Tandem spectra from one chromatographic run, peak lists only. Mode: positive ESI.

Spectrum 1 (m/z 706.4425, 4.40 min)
strong (>30%): 706.442
medium (5-30%): 419.231 506.271 619.411 662.450 704.471
weak (<5%): 201.070 243.082 313.173 350.217 354.282 357.197 417.209 425.258 427.252 443.275 444.262 445.266 534.213 620.416 645.236 646.228 655.225 663.451 664.457 667.446 702.474 703.474

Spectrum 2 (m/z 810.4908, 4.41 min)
strong (>30%): 154.122 156.102 186.147 188.052 205.079 237.160 292.189 357.201 417.225 496.262 559.331 807.458 810.490
medium (5-30%): 125.106 234.185 260.160 317.213 358.209 374.193 418.221 464.235 560.338 707.349 778.466 781.469 782.474 806.465 808.441

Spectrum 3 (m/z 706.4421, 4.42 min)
strong (>30%): 706.442
medium (5-30%): 201.069 225.114 313.272 397.198 407.237 506.271 619.409 649.430 662.454 663.456 702.472 703.469
weak (<5%): 188.053 326.243 391.253 397.245 419.235 425.270 463.344 508.275 620.421 621.408 644.451 684.460 703.229 704.415 704.470

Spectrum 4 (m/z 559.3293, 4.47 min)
strong (>30%): 239.238 313.273 314.274 331.283
medium (5-30%): 95.085 138.093 188.052 191.005 221.223 257.248 315.277 332.291 377.243 403.236 403.732 465.256 539.281 540.290 557.308

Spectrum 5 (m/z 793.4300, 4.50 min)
strong (>30%): 793.426
medium (5-30%): 188.051 260.161 276.223 313.272 480.228 496.277 581.308 633.341 659.392 680.368 789.441 790.439 791.445
weak (<5%): 431.207

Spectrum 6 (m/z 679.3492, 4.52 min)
strong (>30%): 679.347
medium (5-30%): 188.056 205.081 276.236 277.091 355.291 407.235 424.259 581.326 601.253 607.228 648.432 665.374 677.244 677.368
weak (<5%): 363.242

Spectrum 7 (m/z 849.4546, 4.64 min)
strong (>30%): 341.242 654.444
medium (5-30%): 200.163 228.159 296.197 314.206 342.247 606.383 655.446 803.447 804.447 822.455 833.536 834.540 849.458
weak (<5%): 180.100 183.114 229.161 406.270 427.287 428.270 581.321 582.306 805.448 815.527 823.474 824.470 835.554

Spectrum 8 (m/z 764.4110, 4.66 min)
strong (>30%): 764.406
medium (5-30%): 95.084 153.141 154.124 188.058 205.081 227.046 228.049 244.069 270.053 292.189 294.238 357.202 417.761 463.293 487.193 494.258 536.275 736.414 750.445 761.474 762.425

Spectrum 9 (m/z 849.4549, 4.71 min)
strong (>30%): 341.243 654.443 849.455
medium (5-30%): 180.105 183.111 200.163 201.126 228.158 296.202 314.207 342.245 406.275 606.384 607.382 655.445 694.435 803.448 804.453 805.451 815.531 822.459 833.535 834.535 847.453
weak (<5%): 188.050 343.251 541.353 821.463

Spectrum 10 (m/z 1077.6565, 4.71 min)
strong (>30%): 1077.658
medium (5-30%): 239.239 318.204 319.207 353.260 539.290 631.403 632.416 1055.675 1056.690 1057.677

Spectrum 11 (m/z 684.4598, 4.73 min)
strong (>30%): 682.446 684.460
medium (5-30%): 167.083 182.027 183.029 184.044 188.054 199.051 201.068 202.068 225.028 227.047 244.072 276.231 294.236 313.273 406.253 407.233 417.226 422.246 423.228 424.265 425.251 647.424 649.437 664.430 666.444 681.358

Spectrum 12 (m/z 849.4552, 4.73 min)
strong (>30%): 200.163 341.242 654.442 849.453
medium (5-30%): 201.126 228.158 229.162 296.194 314.206 342.245 353.266 428.269 579.288 606.383 607.394 655.446 656.443 803.450 804.454 805.461 806.453 821.466 833.542 834.541
weak (<5%): 410.262 427.290 694.434 815.537

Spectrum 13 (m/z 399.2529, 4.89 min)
strong (>30%): 170.117 183.185 188.052 399.253
medium (5-30%): 114.128 123.079 138.091 139.095 154.122 171.120 173.029 184.188 189.057 190.049 205.079 206.081 211.180 239.174 367.727 374.190 383.240 383.743
weak (<5%): 112.111 114.091 120.080 155.117 186.152 384.743

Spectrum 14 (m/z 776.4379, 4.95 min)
strong (>30%): 776.439
medium (5-30%): 188.055 189.055 199.143 360.258 772.448
weak (<5%): 464.218 507.275 741.431 772.493

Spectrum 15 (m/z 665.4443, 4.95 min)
strong (>30%): 665.446
medium (5-30%): 147.119 493.230 662.508
weak (<5%): 119.085

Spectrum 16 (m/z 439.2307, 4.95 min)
strong (>30%): 188.052 399.252 439.232
medium (5-30%): 100.109 138.089 155.102 156.036 169.137 170.118 171.121 183.186 189.057 190.042 205.079 211.178 234.183 239.175 374.193 383.239 383.742 392.228 399.757 400.257 408.238

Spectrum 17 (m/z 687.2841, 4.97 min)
strong (>30%): 313.273 623.283 684.462 687.284
medium (5-30%): 111.044 185.078 201.068 203.091 314.275 407.235 411.101 425.251 429.105 441.319 442.268 536.245 537.249 538.248 545.252 546.256 573.254 578.247 596.258 605.277 606.287 624.288 669.269 685.461

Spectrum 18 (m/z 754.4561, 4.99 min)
strong (>30%): 188.052 205.079 559.331
medium (5-30%): 138.091 154.123 170.117 186.148 189.054 260.164 313.274 374.189 496.262 560.334 561.331 722.426
weak (<5%): 168.137 187.149 190.049 206.081 314.275 375.188 464.235 465.235 497.273 498.268 723.440 724.426 754.452

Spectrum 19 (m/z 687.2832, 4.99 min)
strong (>30%): 203.090 313.273 623.284 684.459 687.282
medium (5-30%): 101.060 111.044 129.058 201.068 227.053 239.232 314.272 331.280 407.230 424.264 441.320 537.243 539.286 545.252 564.268 573.258 596.267 605.272 606.269 624.289 648.442 685.284 685.464

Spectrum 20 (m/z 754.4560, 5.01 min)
strong (>30%): 188.053 205.078 559.331 560.334
medium (5-30%): 138.092 154.123 168.138 170.117 171.118 186.148 189.055 190.048 206.082 207.076 260.160 292.186 313.273 374.187 375.187 464.237 496.261 561.333 562.338 722.431 723.427 724.419 754.455
weak (<5%): 97.063

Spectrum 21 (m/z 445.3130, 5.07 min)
strong (>30%): 445.312
medium (5-30%): 363.312
weak (<5%): 437.181

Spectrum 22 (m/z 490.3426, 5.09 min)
strong (>30%): 315.279 331.282 419.181 490.341
medium (5-30%): 230.058 239.237 311.253 313.272 421.183 437.193 438.189 442.193

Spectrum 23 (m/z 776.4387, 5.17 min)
strong (>30%): 776.440
medium (5-30%): 154.121 170.119 183.182 186.149 188.055 189.057 260.160 459.230 536.267 567.294 581.310 632.172 759.449 773.431
weak (<5%): 453.294 549.276

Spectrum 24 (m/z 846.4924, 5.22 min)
strong (>30%): 819.483 820.486
medium (5-30%): 281.083 313.267 559.332 706.353 821.484 842.579

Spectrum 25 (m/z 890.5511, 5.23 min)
strong (>30%): 890.551
medium (5-30%): 886.599 887.591
weak (<5%): 121.063 148.087 233.194 234.195 313.277 650.298

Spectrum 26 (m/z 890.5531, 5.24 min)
strong (>30%): 890.551
medium (5-30%): 313.271 886.606
weak (<5%): 133.085 135.090 184.075 277.215 278.221 279.229 321.258 766.598 869.565 885.584 887.603 888.607 888.996

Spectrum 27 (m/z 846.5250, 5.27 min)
strong (>30%): 846.526
medium (5-30%): 819.475 842.576 843.571
weak (<5%): 131.083 177.113 235.196 277.211 820.480 821.479 841.576 843.884 844.363 844.594

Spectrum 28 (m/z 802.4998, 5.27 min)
strong (>30%): 802.500
medium (5-30%): 798.540 799.546
weak (<5%): 183.186 196.166 212.182 234.187 239.176 313.275 453.299 475.272 496.265 781.517 800.546

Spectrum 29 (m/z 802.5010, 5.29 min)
strong (>30%): 802.500
weak (<5%): 133.084 278.218 798.545 799.543 800.506 800.546

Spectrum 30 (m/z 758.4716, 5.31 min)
strong (>30%): 154.122 756.436 758.473
medium (5-30%): 186.148 188.053 205.079 260.164 292.190 464.237 496.263 724.409 725.413
weak (<5%): 136.075 138.091 155.125 170.117 187.151 208.133 232.169 261.168 356.176 465.239 497.266 559.333 692.380 726.411 754.520 755.522

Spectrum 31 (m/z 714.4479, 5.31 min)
strong (>30%): 714.448
weak (<5%): 371.163 693.453 710.498 711.506

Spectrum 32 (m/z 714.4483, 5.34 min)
strong (>30%): 714.449
weak (<5%): 710.495 711.495

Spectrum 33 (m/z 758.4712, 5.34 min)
strong (>30%): 154.122 756.437 758.472
medium (5-30%): 138.090 170.116 186.148 188.053 260.164 292.190 464.236 496.263 497.266 724.410 725.411 726.412
weak (<5%): 155.125 176.106 189.055 205.079 208.133 232.169 261.166 383.253 465.240 559.330 692.381 754.521 755.523

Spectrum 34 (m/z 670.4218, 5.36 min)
strong (>30%): 670.423
weak (<5%): 667.470

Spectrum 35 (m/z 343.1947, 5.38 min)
strong (>30%): 343.194
medium (5-30%): 149.095 207.056 233.074 251.081 327.198
weak (<5%): 174.078 205.087 252.110 321.181

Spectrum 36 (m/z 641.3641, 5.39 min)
strong (>30%): 641.365
medium (5-30%): 133.088 277.219 321.237 343.195 350.191 639.251
weak (<5%): 121.062 266.032 321.181 519.203 561.401 562.400 579.215 624.210

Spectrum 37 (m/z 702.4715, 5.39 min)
strong (>30%): 407.238 442.266 531.206 546.226 618.250 645.233 702.472
medium (5-30%): 184.044 201.071 244.077 276.237 313.271 503.233 521.337 532.206 545.218 547.226 573.250 574.262 597.254 601.246 603.223 606.248 619.252 647.427 661.265 685.469 700.266

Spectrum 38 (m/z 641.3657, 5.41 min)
strong (>30%): 641.365
medium (5-30%): 321.185
weak (<5%): 133.085 138.088 333.240 343.200 561.400 579.223 623.262 639.249

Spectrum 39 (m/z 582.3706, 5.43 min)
strong (>30%): 582.372
weak (<5%): 155.068 171.063 199.094 200.101 243.120 259.115 331.173 347.168 509.275

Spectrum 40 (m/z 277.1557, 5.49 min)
strong (>30%): 277.157
medium (5-30%): 174.073 189.043 233.069 233.099

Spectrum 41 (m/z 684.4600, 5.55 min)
strong (>30%): 154.122 684.460
medium (5-30%): 138.093 170.116 186.149 188.053 201.070 205.076 207.173 232.172 244.073 260.162 292.190 311.197 407.240 424.261 425.243 442.267 464.231 468.254 496.260 598.282 625.261 649.444 652.350 653.359 654.359 682.443

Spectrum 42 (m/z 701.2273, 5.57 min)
strong (>30%): 535.233 701.225
medium (5-30%): 201.071 277.232 407.239 424.264 460.226 491.244 500.224 501.228 502.236 536.236 537.240 555.223 556.215 569.185 570.189 580.204 605.424 606.419 614.221 618.242 629.266 642.203 648.439 685.460 699.270 699.425

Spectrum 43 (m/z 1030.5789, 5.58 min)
strong (>30%): 1030.574
medium (5-30%): 105.070 131.086 134.090 147.079 313.271 677.318 1025.620 1026.620 1027.634 1028.626

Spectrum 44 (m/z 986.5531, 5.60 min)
strong (>30%): 986.553
medium (5-30%): 981.596 982.592
weak (<5%): 105.070 106.071 133.083 147.077 148.079 149.095 177.108 181.100 191.104 205.077 225.129 226.133 249.132 303.145 371.175 373.213 463.239 551.298 567.314 569.207 983.612 984.469 984.619

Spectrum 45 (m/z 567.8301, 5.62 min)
strong (>30%): 105.070 567.827
medium (5-30%): 106.072 121.063 131.088 133.089 147.081 149.096 165.093 170.119 177.111 188.103 209.126 210.113 221.137 225.128 232.131 251.144 265.161 298.168 327.287 353.218 373.218 399.755 507.283 556.839 565.353 565.847

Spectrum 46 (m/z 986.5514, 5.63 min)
strong (>30%): 986.554
medium (5-30%): 105.070 131.092 147.078 149.092 167.077 177.109 313.265 341.074 611.329 981.601 982.515 982.597 983.614 984.599

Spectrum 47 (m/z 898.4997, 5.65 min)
strong (>30%): 898.500
medium (5-30%): 339.194 399.214 459.237 894.544
weak (<5%): 105.068 121.070 133.086 170.086 199.088 225.123 226.129 271.147 311.199 322.190 331.177 340.191 375.201 391.195 400.217 401.225 460.234 461.243 551.300 877.519 893.557 895.551 896.985

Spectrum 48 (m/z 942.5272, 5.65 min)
strong (>30%): 942.529
medium (5-30%): 105.071 133.087 225.129 938.569
weak (<5%): 106.071 142.063 147.082 148.082 149.095 155.068 170.113 171.060 171.108 177.106 188.055 205.078 230.109 249.131 287.148 313.274 507.276 595.335 937.581 939.488 939.584 940.571

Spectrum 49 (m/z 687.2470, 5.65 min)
strong (>30%): 687.247
medium (5-30%): 313.274 458.205 485.196 549.252 550.253 609.213 669.234 684.379 684.465 685.237 685.287 685.393
weak (<5%): 187.094 503.238 527.256 530.226 541.249 548.240 558.230 598.278 610.216 611.228 625.203 626.214 627.230 629.234 637.211

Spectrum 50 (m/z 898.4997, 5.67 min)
strong (>30%): 898.502
medium (5-30%): 399.215 400.219 459.234 894.546 895.543
weak (<5%): 107.084 121.071 133.087 137.066 147.078 170.092 199.090 225.128 227.125 287.155 313.279 339.193 359.200 375.202 401.219 460.237 877.525

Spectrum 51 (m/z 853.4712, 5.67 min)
strong (>30%): 853.472
medium (5-30%): 849.518 850.520
weak (<5%): 103.053 105.069 106.073 133.086 147.080 148.083 149.095 155.064 188.061 199.093 216.106 225.128 226.131 243.120 262.106 271.153 273.133 313.276 375.204 419.223 479.244 507.272 833.486 848.512 851.527

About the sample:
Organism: Cyanobacteria
Acquired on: maXis
Study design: A library of fractions from cyanobacterial collections was profiled by LC-MS/MS for natural product discovery on plates 32, 33 and 34. Runs are fractions of different collections plus solvent blanks; no experimental groups are compared.
Study: Cyanobacteria Plate 32 33 34
Accession: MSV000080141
